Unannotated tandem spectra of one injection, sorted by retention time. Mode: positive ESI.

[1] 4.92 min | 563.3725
171.1365:7 227.1320:7 230.1143:7 232.1264:8 306.8400:8 324.2791:7 330.2378:7 360.2026:9 415.2169:7 440.8298:8 446.9730:8 512.8226:8 561.3394:10 563.3736:100

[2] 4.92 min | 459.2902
155.0744:38 166.1970:38 195.0657:47 227.1590:46 298.1036:43 356.2173:42 363.2574:42 368.9658:58 370.2132:36 431.8251:48 440.2701:43 449.2270:40 457.2436:47 459.2904:100

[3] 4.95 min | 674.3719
213.0496:78 215.0646:85 227.1440:64 243.1400:84 323.2620:63 343.0880:70 411.2884:58 450.2484:72 466.2890:69 604.3297:73 608.3386:63 637.3474:64 641.2242:84 674.3714:100

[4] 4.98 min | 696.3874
205.8974:27 233.1250:27 272.2505:29 294.2408:73 295.2498:29 340.9384:26 376.0838:31 431.3289:26 561.6868:26 565.4887:50 617.1226:28 630.3393:27 637.5252:29 696.3915:100

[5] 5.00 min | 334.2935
120.0709:11 135.0557:7 171.1078:9 198.9964:10 207.1731:7 217.8670:8 267.7571:8 280.2324:8 294.2605:9 298.2789:7 299.2697:7 311.1888:7 316.2857:62 334.2964:100

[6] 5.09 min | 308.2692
96.0485:45 123.0398:23 129.0704:20 148.9887:24 217.1977:34 238.0801:20 261.1449:38 264.2158:19 265.2067:29 289.1887:34 289.2292:35 303.1833:21 306.1745:38 308.2720:100

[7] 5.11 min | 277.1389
107.9451:9 108.0775:3 131.9811:5 141.1318:7 177.0874:5 196.0261:4 219.1411:5 243.2179:4 249.8899:4 254.0063:5 256.2506:5 258.1498:6 275.1371:5 277.1404:100

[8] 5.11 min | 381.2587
110.0740:12 130.0584:15 207.1762:12 253.1759:12 271.2272:10 284.1713:10 302.9030:20 342.1747:8 357.2138:9 363.0302:12 379.2435:15 379.3077:8 379.3323:10 381.2601:100

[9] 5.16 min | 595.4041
143.1033:30 293.1962:30 305.1633:26 308.1219:48 309.1278:25 310.2739:100 311.1116:23 311.2711:23 313.2849:31 393.2267:27 407.2017:28 415.2129:28 580.3630:23 593.2258:28

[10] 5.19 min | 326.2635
82.9758:15 98.9808:19 130.0467:14 187.8208:17 193.0805:7 203.8378:15 243.0904:8 267.1257:13 287.2896:10 317.0833:12 317.1754:14 326.2658:100

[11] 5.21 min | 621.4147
77.9315:12 219.1971:11 229.0922:11 298.1726:11 308.1295:11 352.2709:18 482.6503:11 524.0845:13 569.4120:11 602.6631:14 611.0029:10 619.3766:16 619.4246:10 621.4183:100

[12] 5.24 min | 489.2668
190.1054:100 191.1413:39 213.0468:36 265.1517:37 265.1809:38 326.1456:43 351.1196:50 414.3052:39 436.3452:35 437.2270:47 462.6905:54 478.2744:48 482.7288:45 489.2614:61

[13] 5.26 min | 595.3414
117.0887:82 182.1256:37 223.1274:41 239.1284:42 263.1363:38 273.1806:38 291.2127:47 357.0854:38 379.2127:38 433.2116:56 571.3410:49 593.3291:61 593.3795:41 595.3425:100

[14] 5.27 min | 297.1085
122.9735:27 132.0518:23 135.0510:50 142.9366:52 175.1432:29 185.0323:32 237.2332:36 250.2529:23 257.2452:24 263.1879:27 279.2370:29 280.2616:59 281.2861:26 297.1086:100

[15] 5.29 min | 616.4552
117.0887:56 167.0319:59 189.1213:52 279.1339:61 330.3185:59 352.2801:46 364.2821:54 366.3210:55 435.2686:51 558.2862:59 583.3104:46 591.6124:53 614.3568:64 616.4532:100

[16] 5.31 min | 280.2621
94.0613:23 111.1150:31 162.9211:24 237.1807:18 257.9668:19 262.2552:20 278.1036:37 278.1700:24 278.2070:32 280.2593:100

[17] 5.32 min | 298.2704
113.0959:30 159.1203:37 209.1570:30 239.1558:27 240.2559:28 253.0106:35 257.2450:32 267.3237:26 279.1403:24 280.2087:33 280.2605:100 281.2696:74 296.2557:24 298.2681:35

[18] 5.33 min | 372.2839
109.0934:31 113.0028:31 116.0056:33 121.0453:40 152.1535:30 159.0806:38 175.1507:36 209.1110:35 292.1063:29 311.2621:43 327.1174:31 342.1628:31 348.6990:35 355.2614:100

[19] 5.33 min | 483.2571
129.1019:29 145.0933:37 160.1941:32 200.1095:29 209.0966:37 253.2544:34 301.1762:31 397.2780:44 423.0968:35 445.2866:34 466.2583:29 470.4406:33 481.3731:29 483.2573:100

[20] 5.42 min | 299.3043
95.1145:12 117.0478:8 166.2073:9 169.2178:11 190.1848:9 240.2415:8 241.2413:11 243.1090:10 245.2300:9 268.2645:52 269.2704:10 270.2674:9 280.2690:9 299.3073:100

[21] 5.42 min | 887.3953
142.9372:27 144.9449:12 295.2035:13 299.2971:12 311.1270:100 312.1266:17 465.2195:15 470.3635:12 599.2580:18 601.2682:18 623.3553:11 625.4071:14 885.5286:18 887.4011:82

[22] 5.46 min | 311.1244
109.1060:3 126.0604:4 142.9384:14 144.9352:3 207.8065:4 251.2600:3 267.0865:3 268.3011:4 269.2767:3 276.7912:3 278.9344:4 295.2320:3 298.2408:4 311.1268:100

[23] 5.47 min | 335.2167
109.0998:15 217.1301:18 232.0989:15 271.2661:13 272.7596:8 291.1616:14 292.1507:13 319.2315:18 322.8933:13 332.3222:15 333.1991:10 333.2775:15 335.2168:100

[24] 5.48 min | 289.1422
120.9579:17 122.9558:22 197.1783:21 216.1633:10 240.2654:20 241.2659:20 249.1476:20 253.2641:14 269.2669:22 270.2755:100 270.7058:5 271.2825:26

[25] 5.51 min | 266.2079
108.0235:10 114.1419:10 204.9616:13 220.1968:3 246.1533:14 246.1814:10 248.8995:10 249.2136:10 266.2046:100

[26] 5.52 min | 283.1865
135.0441:25 178.0818:20 189.1514:28 223.0976:25 225.1774:23 236.8502:25 236.8747:14 247.1755:20 268.2697:54 270.2869:25 281.1359:21 281.1726:18 281.1995:25 283.1836:100

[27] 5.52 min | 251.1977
75.0868:49 95.0213:57 127.1646:51 133.1013:54 137.1313:48 155.1164:63 164.1201:48 181.1224:53 184.2159:58 195.1407:51 195.1657:55 233.1979:63 235.2112:75 251.1981:100

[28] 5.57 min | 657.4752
108.0589:25 136.1150:25 175.1317:100 215.1350:25 235.1079:26 274.1326:24 276.1762:25 285.1486:25 368.1487:32 370.2886:28 376.1616:29 433.2124:27 502.2195:29 655.3494:30

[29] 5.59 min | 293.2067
133.1013:32 135.0788:36 182.1820:26 199.1653:25 209.1198:21 221.0807:36 226.9520:49 273.1737:33 277.2152:37 291.1866:36 293.2042:100

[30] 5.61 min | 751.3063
157.0608:13 213.1103:14 304.1263:14 304.1575:13 311.1249:16 338.0959:21 344.1649:18 353.9965:14 433.2528:13 437.0681:13 437.1919:100 438.2001:39 698.0441:14 747.4366:18

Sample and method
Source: Homo sapiens
Mass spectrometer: maXis
Preparation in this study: Skin swabs extracted in 50% ethanol, analysed by LC-MS/MS on a Bruker maXis qTOF.
Study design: Skin swab samples were collected from 17 facial spots of one volunteer every day for 10 days to map the skin surface chemistry over time. Beauty products used by the subject were also analysed to relate skin molecules to product exposure.
Material: facial skin swab
Time: day 2
Data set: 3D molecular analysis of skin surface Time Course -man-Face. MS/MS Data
